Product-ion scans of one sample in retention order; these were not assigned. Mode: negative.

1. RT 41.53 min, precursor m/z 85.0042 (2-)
| m/z | rel. int. |
|---|---|
| 100.3883 | 2 |
| 95.1040 | 2 |
| 85.0042 | 100 |
| 80.1713 | 2 |
| 75.2052 | 2 |
| 69.8203 | 1 |
| 69.5592 | 2 |
| 57.9928 | 11 |
| 55.7322 | 1 |
| 50.6273 | 1 |

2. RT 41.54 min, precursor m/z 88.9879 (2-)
| m/z | rel. int. |
|---|---|
| 103.9508 | 5 |
| 96.4471 | 4 |
| 88.9879 | 26 |
| 83.3636 | 4 |
| 80.2843 | 4 |
| 72.0974 | 5 |
| 71.4713 | 4 |
| 68.1166 | 4 |
| 67.9280 | 4 |
| 66.8761 | 4 |
| 63.1874 | 4 |
| 60.9926 | 60 |
| 59.0133 | 100 |
| 58.8584 | 4 |
| 58.8521 | 4 |
| 55.9748 | 4 |
| 55.8320 | 4 |
| 54.5140 | 4 |
| 54.1237 | 4 |

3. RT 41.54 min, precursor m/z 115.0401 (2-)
| m/z | rel. int. |
|---|---|
| 115.0401 | 53 |
| 97.0295 | 14 |
| 71.0498 | 100 |
| 71.0134 | 13 |
| 59.0133 | 19 |

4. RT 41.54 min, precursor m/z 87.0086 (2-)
| m/z | rel. int. |
|---|---|
| 91.6334 | 17 |
| 89.0293 | 12 |
| 87.0086 | 100 |
| 81.8438 | 12 |
| 79.4126 | 12 |
| 71.4559 | 11 |
| 63.9496 | 11 |
| 62.4267 | 13 |
| 53.2806 | 11 |
| 53.1138 | 12 |

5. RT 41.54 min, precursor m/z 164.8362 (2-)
| m/z | rel. int. |
|---|---|
| 167.1881 | 1 |
| 164.8363 | 100 |
| 155.7012 | 1 |
| 143.5186 | 1 |
| 116.1498 | 1 |
| 112.3283 | 1 |
| 90.2948 | 1 |
| 87.9033 | 1 |
| 82.3456 | 1 |
| 82.0091 | 1 |
| 80.8337 | 1 |
| 68.6398 | 1 |
| 66.5505 | 1 |
| 62.7378 | 1 |
| 56.8052 | 1 |
| 56.6874 | 1 |
| 54.9013 | 1 |

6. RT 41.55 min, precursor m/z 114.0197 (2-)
| m/z | rel. int. |
|---|---|
| 122.4536 | 6 |
| 114.0199 | 24 |
| 96.0091 | 100 |
| 89.0342 | 5 |
| 77.2518 | 5 |
| 76.2514 | 5 |
| 75.1520 | 5 |
| 74.3740 | 5 |
| 74.2765 | 5 |
| 72.9928 | 24 |
| 72.0088 | 23 |
| 70.7728 | 5 |
| 67.6829 | 4 |
| 64.7935 | 5 |
| 64.0384 | 5 |
| 61.2927 | 5 |
| 58.9619 | 5 |
| 52.0646 | 4 |
| 52.0185 | 7 |

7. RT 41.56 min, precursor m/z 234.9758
| m/z | rel. int. |
|---|---|
| 175.9627 | 8 |
| 131.9727 | 7 |
| 59.0133 | 100 |

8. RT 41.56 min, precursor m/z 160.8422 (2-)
| m/z | rel. int. |
|---|---|
| 160.8422 | 100 |
| 145.8910 | 1 |
| 133.3301 | 1 |
| 91.6328 | 1 |

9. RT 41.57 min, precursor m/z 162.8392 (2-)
| m/z | rel. int. |
|---|---|
| 162.8393 | 100 |
| 157.5905 | 1 |
| 137.2812 | 1 |
| 119.0503 | 4 |
| 74.2119 | 1 |

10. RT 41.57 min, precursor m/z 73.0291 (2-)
| m/z | rel. int. |
|---|---|
| 77.8909 | 1 |
| 73.0291 | 100 |
| 71.5155 | 1 |
| 52.6761 | 1 |

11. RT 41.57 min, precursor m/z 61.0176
| m/z | rel. int. |
|---|---|
| 61.0176 | 100 |
| 60.9926 | 4 |
| 60.9881 | 10 |

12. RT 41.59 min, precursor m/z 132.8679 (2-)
| m/z | rel. int. |
|---|---|
| 132.8680 | 100 |
| 115.0037 | 99 |
| 89.0243 | 9 |
| 72.9927 | 10 |
| 71.0135 | 46 |
| 59.0132 | 4 |

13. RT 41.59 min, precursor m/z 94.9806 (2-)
| m/z | rel. int. |
|---|---|
| 94.9806 | 42 |
| 76.9697 | 100 |

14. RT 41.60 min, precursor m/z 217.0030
| m/z | rel. int. |
|---|---|
| 217.0033 | 7 |
| 174.9926 | 41 |
| 59.0133 | 100 |

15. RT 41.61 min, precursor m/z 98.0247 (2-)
| m/z | rel. int. |
|---|---|
| 116.6651 | 1 |
| 98.0248 | 100 |
| 68.7169 | 1 |
| 68.6763 | 1 |
| 67.2618 | 1 |
| 66.5681 | 1 |
| 66.1063 | 1 |
| 65.7443 | 1 |
| 61.5919 | 1 |
| 60.4368 | 1 |
| 60.1535 | 1 |

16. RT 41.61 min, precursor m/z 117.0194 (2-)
| m/z | rel. int. |
|---|---|
| 117.0194 | 27 |
| 99.0088 | 9 |
| 73.0291 | 100 |
| 59.0133 | 3 |

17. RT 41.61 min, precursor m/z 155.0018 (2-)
| m/z | rel. int. |
|---|---|
| 172.9585 | 65 |
| 170.8101 | 45 |
| 163.7921 | 47 |
| 143.9110 | 42 |
| 139.8922 | 50 |
| 128.0350 | 48 |
| 120.1456 | 52 |
| 113.5671 | 45 |
| 109.1356 | 41 |
| 104.3262 | 43 |
| 95.0501 | 56 |
| 91.6329 | 44 |
| 87.4779 | 43 |
| 78.9587 | 49 |
| 59.0133 | 100 |
| 57.9822 | 36 |
| 53.4723 | 37 |
| 52.1508 | 44 |
| 50.4429 | 39 |

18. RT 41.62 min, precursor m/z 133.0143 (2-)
| m/z | rel. int. |
|---|---|
| 133.0143 | 44 |
| 115.0038 | 100 |
| 89.0243 | 8 |
| 72.9928 | 9 |
| 71.0135 | 40 |

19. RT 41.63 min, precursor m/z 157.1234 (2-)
| m/z | rel. int. |
|---|---|
| 172.5361 | 1 |
| 158.9950 | 2 |
| 157.1235 | 100 |
| 147.1256 | 1 |
| 139.0765 | 9 |
| 117.2076 | 1 |
| 115.1222 | 1 |
| 113.0972 | 10 |
| 113.0610 | 2 |
| 111.0816 | 1 |
| 100.9351 | 1 |
| 97.0658 | 10 |
| 87.2008 | 1 |
| 83.0501 | 1 |
| 82.1540 | 1 |
| 78.2968 | 1 |
| 75.0084 | 6 |
| 68.6435 | 1 |
| 67.4939 | 1 |
| 61.8761 | 1 |
| 61.7454 | 1 |
| 59.0132 | 3 |
| 57.5207 | 1 |
| 57.0340 | 2 |
| 51.5775 | 1 |

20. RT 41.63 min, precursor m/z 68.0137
| m/z | rel. int. |
|---|---|
| 68.0137 | 100 |
| 65.9981 | 3 |
| 50.0029 | 52 |

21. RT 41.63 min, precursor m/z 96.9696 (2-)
| m/z | rel. int. |
|---|---|
| 96.9696 | 19 |
| 78.9588 | 100 |

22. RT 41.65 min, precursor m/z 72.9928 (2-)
| m/z | rel. int. |
|---|---|
| 85.5286 | 1 |
| 83.9767 | 1 |
| 83.3994 | 1 |
| 76.4848 | 1 |
| 76.3650 | 1 |
| 72.9928 | 100 |
| 64.6734 | 1 |
| 63.8589 | 1 |
| 63.5265 | 1 |
| 62.5934 | 1 |
| 60.6506 | 1 |
| 59.6142 | 1 |
| 56.8269 | 1 |
| 55.7695 | 1 |
| 52.5019 | 1 |
| 51.0934 | 1 |
| 50.4489 | 1 |

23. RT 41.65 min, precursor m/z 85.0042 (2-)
| m/z | rel. int. |
|---|---|
| 101.2150 | 2 |
| 97.8837 | 2 |
| 95.8104 | 2 |
| 85.0042 | 100 |
| 78.1220 | 2 |
| 74.9674 | 2 |
| 66.1740 | 2 |
| 64.4100 | 2 |
| 59.8314 | 2 |
| 59.8251 | 2 |
| 57.9928 | 10 |

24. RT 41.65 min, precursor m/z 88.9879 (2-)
| m/z | rel. int. |
|---|---|
| 91.6332 | 7 |
| 88.9879 | 28 |
| 64.3452 | 4 |
| 63.5376 | 4 |
| 60.9926 | 56 |
| 59.3764 | 4 |
| 59.2864 | 4 |
| 59.0133 | 100 |
| 51.8175 | 3 |
| 50.7079 | 4 |

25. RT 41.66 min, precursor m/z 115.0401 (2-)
| m/z | rel. int. |
|---|---|
| 115.0401 | 57 |
| 97.0295 | 11 |
| 73.0403 | 6 |
| 71.0498 | 100 |
| 71.0134 | 13 |
| 59.0132 | 17 |

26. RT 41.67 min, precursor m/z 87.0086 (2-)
| m/z | rel. int. |
|---|---|
| 102.7582 | 11 |
| 98.7339 | 10 |
| 95.3335 | 10 |
| 92.4495 | 10 |
| 90.7828 | 11 |
| 88.9888 | 9 |
| 87.0086 | 100 |
| 74.5346 | 8 |
| 71.2972 | 8 |
| 58.3604 | 8 |
| 56.4106 | 9 |
| 55.3555 | 9 |
| 52.7568 | 8 |
| 52.3168 | 8 |

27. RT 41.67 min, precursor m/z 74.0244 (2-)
| m/z | rel. int. |
|---|---|
| 93.7125 | 3 |
| 74.0244 | 100 |
| 58.3394 | 3 |
| 58.0054 | 18 |
| 57.9929 | 59 |
| 52.9647 | 3 |

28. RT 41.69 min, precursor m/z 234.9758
| m/z | rel. int. |
|---|---|
| 175.9626 | 6 |
| 131.9727 | 8 |
| 59.0133 | 100 |

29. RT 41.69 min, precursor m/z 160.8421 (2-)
| m/z | rel. int. |
|---|---|
| 160.8422 | 100 |
| 139.2979 | 1 |
| 125.8999 | 1 |
| 123.9017 | 1 |
| 105.8795 | 1 |
| 101.6544 | 1 |
| 85.0809 | 1 |
| 61.4745 | 1 |
| 56.1035 | 1 |
| 55.4669 | 1 |
| 55.4656 | 1 |

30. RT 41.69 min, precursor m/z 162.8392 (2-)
| m/z | rel. int. |
|---|---|
| 162.8393 | 100 |
| 147.3313 | 1 |
| 146.5751 | 1 |
| 119.0502 | 4 |
| 114.7062 | 1 |
| 103.4975 | 1 |
| 98.8585 | 1 |
| 86.9440 | 1 |
| 79.1479 | 1 |
| 52.6136 | 1 |

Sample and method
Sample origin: Mus musculus
Mass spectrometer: Thermo Exactive Plus Orbitrap
Material: bone marrow-derived macrophages
Time: 9 h
Genotype: wild type
Treatment: cystine starvation
Method: HILIC, negative mode
This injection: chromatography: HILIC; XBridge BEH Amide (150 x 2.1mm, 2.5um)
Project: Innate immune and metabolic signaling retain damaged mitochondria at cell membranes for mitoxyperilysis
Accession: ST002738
